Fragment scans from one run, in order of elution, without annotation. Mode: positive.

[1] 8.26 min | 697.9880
```
peak 89.0655 / 41
peak 99.0867 / 40
peak 117.0966 / 100
peak 175.1383 / 96
peak 389.2597 / 41
peak 447.2840 / 49
peak 623.4116 / 38
peak 682.4571 / 39
peak 695.4199 / 46
peak 696.4396 / 73
```

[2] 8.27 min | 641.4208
```
peak 117.0964 / 4
peak 175.1389 / 4
peak 389.2200 / 3
peak 389.2494 / 3
peak 447.2547 / 3
peak 447.2936 / 2
peak 505.3032 / 2
peak 612.4133 / 4
peak 621.3775 / 2
peak 641.4200 / 100
```

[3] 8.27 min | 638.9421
```
peak 117.0597 / 45
peak 117.0961 / 78
peak 175.1383 / 79
peak 233.1796 / 76
peak 389.2218 / 45
peak 389.2527 / 37
peak 447.2657 / 59
peak 612.4105 / 100
peak 612.9099 / 37
peak 635.4364 / 48
```

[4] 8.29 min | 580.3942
```
peak 117.0968 / 100
peak 175.1374 / 83
peak 313.2013 / 65
peak 331.2162 / 64
peak 389.2524 / 57
peak 397.2322 / 48
peak 447.2955 / 91
peak 505.3405 / 49
peak 542.3365 / 43
peak 563.3839 / 43
```

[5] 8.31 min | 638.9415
```
peak 117.0967 / 81
peak 157.1263 / 50
peak 175.1377 / 62
peak 389.2193 / 48
peak 447.2605 / 60
peak 581.2456 / 95
peak 612.4235 / 69
peak 635.4317 / 100
peak 635.7317 / 51
peak 636.0685 / 49
```

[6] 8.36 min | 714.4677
```
peak 117.0956 / 5
peak 175.1372 / 5
peak 233.1799 / 2
peak 361.1879 / 3
peak 447.2921 / 2
peak 535.3081 / 3
peak 593.3541 / 3
peak 651.3933 / 3
peak 709.4309 / 3
peak 714.4654 / 100
```

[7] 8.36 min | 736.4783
```
peak 99.0869 / 3
peak 115.0813 / 3
peak 117.0959 / 9
peak 157.1261 / 3
peak 175.1371 / 8
peak 186.1287 / 3
peak 233.1807 / 3
peak 389.2534 / 5
peak 447.2927 / 5
peak 736.4791 / 100
```

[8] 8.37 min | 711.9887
```
peak 103.0442 / 42
peak 117.0965 / 77
peak 157.1088 / 35
peak 157.1258 / 38
peak 175.1371 / 100
peak 186.1290 / 42
peak 233.1787 / 59
peak 419.2231 / 40
peak 535.3101 / 38
peak 709.4363 / 55
```

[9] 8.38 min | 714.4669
```
peak 117.0959 / 5
peak 175.1377 / 4
peak 186.1277 / 3
peak 331.2089 / 2
peak 389.2554 / 3
peak 419.2271 / 3
peak 593.3517 / 3
peak 651.3926 / 3
peak 709.4319 / 3
peak 714.4656 / 100
```

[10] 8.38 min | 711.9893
```
peak 103.0443 / 61
peak 108.0911 / 38
peak 117.0970 / 100
peak 157.1106 / 35
peak 175.1388 / 57
peak 233.1797 / 41
peak 593.3522 / 35
peak 651.3901 / 49
peak 708.4654 / 47
peak 709.4587 / 36
```

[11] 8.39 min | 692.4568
```
peak 103.0443 / 2
peak 117.0962 / 4
peak 157.1093 / 2
peak 175.1356 / 4
peak 186.1284 / 3
peak 433.2439 / 3
peak 491.2872 / 2
peak 607.3702 / 4
peak 665.4111 / 4
peak 692.4536 / 100
```

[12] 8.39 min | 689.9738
```
peak 115.0811 / 26
peak 117.0966 / 100
peak 157.1256 / 37
peak 175.1361 / 68
peak 233.1797 / 32
peak 313.2011 / 25
peak 375.1983 / 23
peak 389.2551 / 27
peak 433.2479 / 31
peak 665.4131 / 33
```

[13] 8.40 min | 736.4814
```
peak 115.0803 / 5
peak 117.0956 / 12
peak 157.1084 / 4
peak 157.1271 / 5
peak 175.1378 / 11
peak 389.2527 / 4
peak 447.2961 / 4
peak 505.3324 / 4
peak 563.3800 / 4
peak 736.4808 / 100
```

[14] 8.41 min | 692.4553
```
peak 103.0448 / 3
peak 117.0962 / 6
peak 175.1387 / 4
peak 375.2042 / 2
peak 389.2536 / 3
peak 433.2441 / 3
peak 447.2946 / 3
peak 607.3665 / 2
peak 665.4128 / 3
peak 692.4542 / 100
```

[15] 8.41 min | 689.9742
```
peak 103.0452 / 44
peak 117.0950 / 100
peak 175.1369 / 68
peak 233.1794 / 50
peak 313.2017 / 36
peak 389.2530 / 35
peak 433.2443 / 54
peak 447.2933 / 40
peak 491.2861 / 43
peak 607.3693 / 61
```

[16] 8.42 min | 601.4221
```
peak 117.0957 / 82
peak 157.1277 / 41
peak 175.1385 / 68
peak 233.1766 / 34
peak 313.2032 / 39
peak 331.2144 / 33
peak 389.2559 / 85
peak 447.2925 / 100
peak 505.3349 / 72
peak 563.3824 / 60
```

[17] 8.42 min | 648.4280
```
peak 117.0968 / 11
peak 131.0760 / 7
peak 461.2782 / 7
peak 612.4186 / 33
peak 612.9181 / 21
peak 613.4177 / 7
peak 645.4141 / 10
peak 645.4534 / 9
peak 645.7538 / 11
peak 648.4276 / 100
```

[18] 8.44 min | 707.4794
```
peak 87.0509 / 5
peak 115.0795 / 4
peak 117.0963 / 9
peak 157.1262 / 6
peak 175.1368 / 8
peak 186.1292 / 5
peak 233.1797 / 6
peak 389.2519 / 4
peak 447.2874 / 5
peak 707.4755 / 100
```

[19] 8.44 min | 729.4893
```
peak 99.0860 / 4
peak 115.0792 / 5
peak 117.0962 / 14
peak 157.1265 / 6
peak 175.1370 / 11
peak 186.1298 / 5
peak 233.1788 / 5
peak 447.2944 / 5
peak 681.4378 / 5
peak 729.4879 / 100
```

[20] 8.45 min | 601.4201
```
peak 87.0485 / 26
peak 117.0961 / 100
peak 133.0902 / 26
peak 175.1374 / 32
peak 313.2019 / 40
peak 389.2543 / 47
peak 447.3006 / 40
peak 505.3346 / 40
peak 563.3773 / 26
peak 599.3896 / 29
```

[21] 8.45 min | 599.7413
```
peak 117.0958 / 58
peak 133.0915 / 100
peak 175.1370 / 81
peak 313.1993 / 58
peak 389.2500 / 77
peak 447.2943 / 92
peak 505.3422 / 53
peak 539.3033 / 55
peak 563.3725 / 58
peak 597.3432 / 67
```

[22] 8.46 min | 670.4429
```
peak 117.0959 / 9
peak 175.1360 / 6
peak 313.2012 / 3
peak 389.2177 / 3
peak 389.2510 / 3
peak 447.2635 / 4
peak 505.3022 / 3
peak 641.4255 / 3
peak 641.9376 / 3
peak 670.4384 / 100
```

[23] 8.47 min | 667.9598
```
peak 117.0963 / 47
peak 175.1382 / 50
peak 389.2504 / 30
peak 505.3013 / 29
peak 641.4386 / 33
peak 641.9427 / 38
peak 664.7632 / 72
peak 665.0988 / 100
peak 665.4365 / 70
peak 665.7709 / 29
```

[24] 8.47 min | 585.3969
```
peak 117.0963 / 100
peak 133.0937 / 48
peak 175.1354 / 55
peak 313.2034 / 50
peak 331.2096 / 76
peak 389.2527 / 76
peak 447.2865 / 57
peak 553.3190 / 48
peak 563.3734 / 56
peak 583.3947 / 49
```

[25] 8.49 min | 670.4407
```
peak 117.0965 / 6
peak 175.1369 / 4
peak 389.2528 / 3
peak 447.2582 / 3
peak 447.2936 / 4
peak 505.3033 / 3
peak 621.3843 / 3
peak 641.4349 / 3
peak 641.9313 / 3
peak 670.4405 / 100
```

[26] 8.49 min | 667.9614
```
peak 117.0612 / 23
peak 117.0967 / 35
peak 389.2170 / 24
peak 447.2576 / 37
peak 621.3859 / 23
peak 641.9432 / 25
peak 664.7653 / 98
peak 665.0997 / 100
peak 665.4320 / 60
peak 665.7621 / 34
```

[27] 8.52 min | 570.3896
```
peak 117.0961 / 90
peak 175.1397 / 47
peak 313.2015 / 66
peak 331.2126 / 38
peak 371.2449 / 53
peak 389.2563 / 77
peak 393.2122 / 52
peak 447.2955 / 100
peak 505.3323 / 56
peak 567.3334 / 63
```

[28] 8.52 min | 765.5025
```
peak 117.0965 / 7
peak 157.1288 / 4
peak 175.1377 / 8
peak 186.1290 / 5
peak 233.1800 / 4
peak 405.2119 / 3
peak 447.2904 / 3
peak 521.2981 / 3
peak 753.4684 / 3
peak 765.4995 / 100
```

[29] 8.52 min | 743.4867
```
peak 117.0970 / 9
peak 157.1274 / 5
peak 175.1371 / 8
peak 186.1281 / 6
peak 233.1792 / 4
peak 389.2509 / 6
peak 447.2934 / 6
peak 505.3351 / 4
peak 651.3928 / 4
peak 743.4878 / 100
```

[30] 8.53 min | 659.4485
```
peak 87.0495 / 34
peak 99.0864 / 36
peak 108.0929 / 36
peak 115.0817 / 55
peak 117.0961 / 100
peak 175.1385 / 80
peak 313.1997 / 34
peak 447.2882 / 44
peak 505.2974 / 31
peak 659.4399 / 34
```

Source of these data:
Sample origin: Mus musculus
Mass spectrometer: impact
Preparation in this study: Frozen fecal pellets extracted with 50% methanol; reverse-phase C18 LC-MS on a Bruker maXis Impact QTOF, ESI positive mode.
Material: feces
Method: LC-MS C18 positive ESI, maXis Impact
Infection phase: post
Extract: 50% methanol
Health: healthy
Latitude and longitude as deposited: 32.84 N, 117.26 W
Time: day 24 post-infection
Treatment: uninfected control
MassIVE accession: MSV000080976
